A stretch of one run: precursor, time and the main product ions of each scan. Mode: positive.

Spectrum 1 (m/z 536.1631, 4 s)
503.1067[27]
415.0361[459]
359.0283[164]
355.0700[27]
344.9758[217]
341.0173[79]
326.9643[29]
299.0615[999]
281.0509[548]
239.0944[64]
225.0424[36]
223.0632[109]
221.0838[113]
167.0553[180]
149.0447[466]

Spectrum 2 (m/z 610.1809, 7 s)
418.9951[86]
415.0365[92]
400.9846[95]
355.0697[999]
344.9764[41]
299.0615[215]
285.0096[289]
281.0510[112]
239.0946[155]
225.0424[28]
221.0840[250]
167.0553[59]
149.0448[147]

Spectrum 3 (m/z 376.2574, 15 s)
360.1162[59]
359.1846[999]
341.1644[443]
333.1278[42]
331.3413[482]
315.1172[41]
313.3079[361]
303.1057[35]
293.3014[78]
292.0533[159]
291.0411[106]
259.2249[42]
241.1478[34]
209.2280[38]
184.8870[79]
181.2051[51]
169.1908[76]
113.0446[37]

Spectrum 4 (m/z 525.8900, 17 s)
510.7989[51]
509.7821[88]
508.9171[999]
507.4530[213]
503.3819[68]
482.2749[44]
481.4804[50]
480.3318[50]
469.3652[56]
468.4240[46]
467.0175[84]
465.1022[100]
463.3357[383]
454.2070[38]
445.5373[75]
441.0946[267]
410.9182[51]
314.1295[62]

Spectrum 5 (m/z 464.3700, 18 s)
447.2797[449]
446.3978[203]
429.3989[43]
421.4443[29]
419.4046[999]
418.2221[78]
401.3837[125]
383.0439[36]
378.7065[28]
369.2292[24]
169.1853[31]

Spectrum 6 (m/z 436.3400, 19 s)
419.4406[476]
418.3763[999]
406.0847[160]
393.1871[232]
392.4636[194]
391.4442[939]
390.2872[81]
383.4621[80]
373.4335[423]
363.3940[82]
325.1776[111]
297.3224[96]
273.8900[82]
223.2762[84]
208.0264[85]
169.2022[117]
165.0453[95]
138.1289[150]

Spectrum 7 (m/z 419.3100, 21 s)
402.2812[999]
401.2364[976]
383.3319[184]
378.3174[145]
377.2354[233]
376.2940[134]
375.0944[405]
362.4034[164]
359.3005[162]
347.7579[122]
343.3663[77]
337.1326[84]
334.2573[90]
293.2702[332]
275.2314[796]
231.9106[111]
149.1771[152]
127.0565[326]

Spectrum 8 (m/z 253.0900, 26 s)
211.8170[130]
211.1279[297]
198.1037[42]
196.9782[439]
195.2159[999]
193.7818[68]
193.1664[190]
182.1246[81]
179.1467[54]
178.2206[132]
177.2101[106]
168.1790[49]
156.1870[45]
139.1833[258]
129.1166[38]
125.8825[43]
124.1364[41]
112.9715[95]

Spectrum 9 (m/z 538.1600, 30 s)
417.0347[661]
416.0368[102]
415.0367[88]
361.0250[213]
359.0290[73]
346.9736[249]
301.0585[999]
300.0617[359]
299.0615[801]
283.0481[496]
282.0509[195]
281.0509[434]
223.0674[96]
221.0838[117]
167.0553[300]
151.0414[221]
150.0434[93]
149.0448[727]

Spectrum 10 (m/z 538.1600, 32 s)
521.2608[999]
520.5038[117]
505.8404[31]
505.2029[369]
283.1892[106]
282.1803[50]
281.1420[83]

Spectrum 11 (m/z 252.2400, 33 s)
195.2107[134]
180.9046[117]
180.2155[999]
154.0791[65]
153.1821[293]

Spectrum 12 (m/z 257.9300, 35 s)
257.9322[999]
201.8719[78]
120.0716[87]
116.0557[83]
113.0617[87]

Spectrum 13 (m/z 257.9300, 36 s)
230.2557[240]
229.2863[388]
221.2440[221]
217.2191[697]
215.2329[426]
199.1982[999]
197.0209[848]
195.2102[212]
187.2010[548]
185.1629[206]
184.0910[512]
183.2301[790]
180.1754[168]
167.1983[221]
158.0723[132]
138.1193[241]
125.1353[613]
116.1302[146]

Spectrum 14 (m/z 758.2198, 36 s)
415.0350[190]
380.7091[50]
359.0282[641]
355.0687[189]
344.9761[363]
341.0177[344]
305.2731[41]
299.0617[999]
285.0095[239]
281.0511[531]
265.0039[41]
240.7740[49]
239.0954[198]
225.0429[350]
221.0846[327]
184.0730[116]
167.0555[209]
149.0447[598]

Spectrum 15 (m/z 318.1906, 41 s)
302.1402[122]
301.1745[999]
300.1790[695]
276.1771[208]
274.0333[170]
265.2040[171]
259.1316[159]
257.9272[418]
241.1896[59]
233.1520[160]
228.1076[88]
213.8496[89]
184.8072[132]
136.9942[77]
123.0094[121]
107.0323[88]
94.8861[123]
66.9487[52]

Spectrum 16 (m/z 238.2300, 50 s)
221.2372[95]
220.2046[260]
210.2146[55]
197.0661[275]
196.1031[177]
195.1864[131]
192.2277[24]
179.0970[54]
178.1305[51]
167.0440[47]
166.2060[999]
155.1839[33]
154.1602[26]
152.9014[70]
139.1212[473]
126.9208[20]
124.1243[448]

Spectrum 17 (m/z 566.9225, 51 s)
550.3059[282]
549.4409[999]
526.2016[191]
523.1729[258]
522.3821[240]
521.4872[107]
507.1450[295]
505.2036[117]
504.1565[112]
487.0669[190]
485.4585[120]
482.0342[102]
477.5592[105]
469.4364[160]
423.3138[130]
359.3192[106]
323.0222[131]
309.3597[112]

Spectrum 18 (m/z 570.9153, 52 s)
562.4401[505]
554.3203[323]
553.5074[773]
552.7330[999]
534.4546[480]
527.5530[373]
512.9291[511]
511.4525[618]
510.7005[699]
507.8394[302]
495.0802[549]
483.2143[319]
481.2355[231]
473.3526[225]
471.5027[231]
457.2044[269]
455.3045[410]
397.3028[219]

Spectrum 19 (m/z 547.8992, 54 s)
531.4108[283]
530.4019[999]
529.4266[443]
504.1830[118]
503.4613[512]
502.3836[161]
488.2585[385]
484.3678[152]
472.5363[113]
463.1859[165]
459.1301[227]
452.5463[217]
431.9505[308]
418.3692[109]
383.3435[164]
344.2332[126]
323.3750[124]
207.2428[114]

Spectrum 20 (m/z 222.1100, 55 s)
214.7941[314]
199.1876[54]
196.0577[33]
185.9773[353]
181.1851[618]
179.0943[452]
178.1516[999]
173.1878[66]
165.2070[162]
156.1175[75]
148.1454[69]
123.0473[37]
70.8878[59]

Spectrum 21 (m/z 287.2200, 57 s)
269.1495[32]
258.8300[23]
245.0690[31]
228.1467[22]
224.9665[71]
222.9661[32]
203.1275[75]
186.9843[23]
185.1167[77]
177.0674[999]
160.9764[58]
138.1709[21]
128.9531[91]
124.9994[34]
117.0497[21]
98.9843[33]
97.0046[24]

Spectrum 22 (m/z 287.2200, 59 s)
270.2921[179]
269.2350[551]
259.3165[51]
255.1396[68]
246.0362[98]
245.2904[999]
243.2648[57]
241.2254[117]
231.2216[79]
229.2255[60]
227.0992[404]
223.1922[100]
203.1857[65]
197.0667[60]
186.9725[132]
185.1681[219]
178.1695[191]
139.1790[59]

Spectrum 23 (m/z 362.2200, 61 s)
345.2722[968]
344.2064[999]
327.3283[261]
321.0226[218]
319.2256[312]
318.3435[95]
317.2442[522]
314.2896[87]
303.2114[197]
302.2223[281]
299.2811[286]
285.7840[92]
283.1390[111]
208.0469[168]
187.1794[123]
182.2018[100]
143.1496[91]
111.1089[206]

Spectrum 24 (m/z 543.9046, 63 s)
527.3268[909]
526.2642[999]
525.2645[551]
515.2413[211]
500.2816[631]
499.2117[274]
495.7460[194]
485.1790[189]
484.2305[402]
483.0979[170]
481.4965[248]
480.3498[175]
470.3103[159]
459.2766[135]
456.1213[127]
447.1435[181]
446.1684[136]
423.3824[168]

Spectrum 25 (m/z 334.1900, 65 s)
318.0754[119]
317.1476[999]
316.3326[919]
299.2672[276]
292.1056[139]
291.0819[297]
288.2452[137]
274.2560[169]
272.9572[119]
271.3090[239]
262.1293[103]
208.1253[101]
176.1561[115]
171.1543[192]
125.0976[198]
113.1104[265]
81.9085[99]
79.0980[148]

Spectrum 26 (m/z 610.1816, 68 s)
489.0554[23]
418.9948[75]
415.0367[86]
400.9845[98]
373.0804[25]
355.0696[999]
344.9762[42]
299.0616[217]
285.0094[271]
281.0510[120]
239.0945[154]
225.0422[29]
221.0840[245]
167.0553[53]
149.0447[155]

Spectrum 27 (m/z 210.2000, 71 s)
192.2443[23]
153.1951[253]
138.1372[999]
113.0873[27]

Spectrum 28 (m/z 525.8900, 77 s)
517.0424[106]
509.1224[999]
508.3776[218]
507.4710[145]
480.9218[86]
478.3002[38]
466.2240[36]
465.3798[66]
463.2574[91]
461.5487[33]
454.7947[48]
448.2573[35]
445.5321[36]
435.5090[30]
425.2153[37]
372.9001[33]
363.4428[28]
357.1069[44]

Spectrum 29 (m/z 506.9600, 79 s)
489.8449[287]
489.2342[999]
463.2012[227]
462.3070[123]
461.1690[220]
448.7631[167]
446.9713[944]
445.3332[192]
444.3326[145]
436.0058[127]
422.3675[233]
419.7263[264]
407.3340[175]
379.3481[152]
339.9220[126]
324.3864[220]
301.2876[121]
140.9304[115]

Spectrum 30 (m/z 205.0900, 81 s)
190.2417[283]
188.1667[595]
164.0637[999]
158.1773[386]
137.1292[155]
135.1536[412]
125.0645[117]
121.0303[329]
112.8667[101]
103.9333[115]
58.0230[103]

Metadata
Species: Homo sapiens
Acquired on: LTQ Orbitrap Velos
Preparation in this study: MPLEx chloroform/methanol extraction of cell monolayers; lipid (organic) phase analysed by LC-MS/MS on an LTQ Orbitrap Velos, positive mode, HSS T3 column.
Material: primary human airway epithelial cells
Method: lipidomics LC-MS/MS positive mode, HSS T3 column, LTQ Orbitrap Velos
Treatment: icMERS-CoV infection
Time: 12 h
Study: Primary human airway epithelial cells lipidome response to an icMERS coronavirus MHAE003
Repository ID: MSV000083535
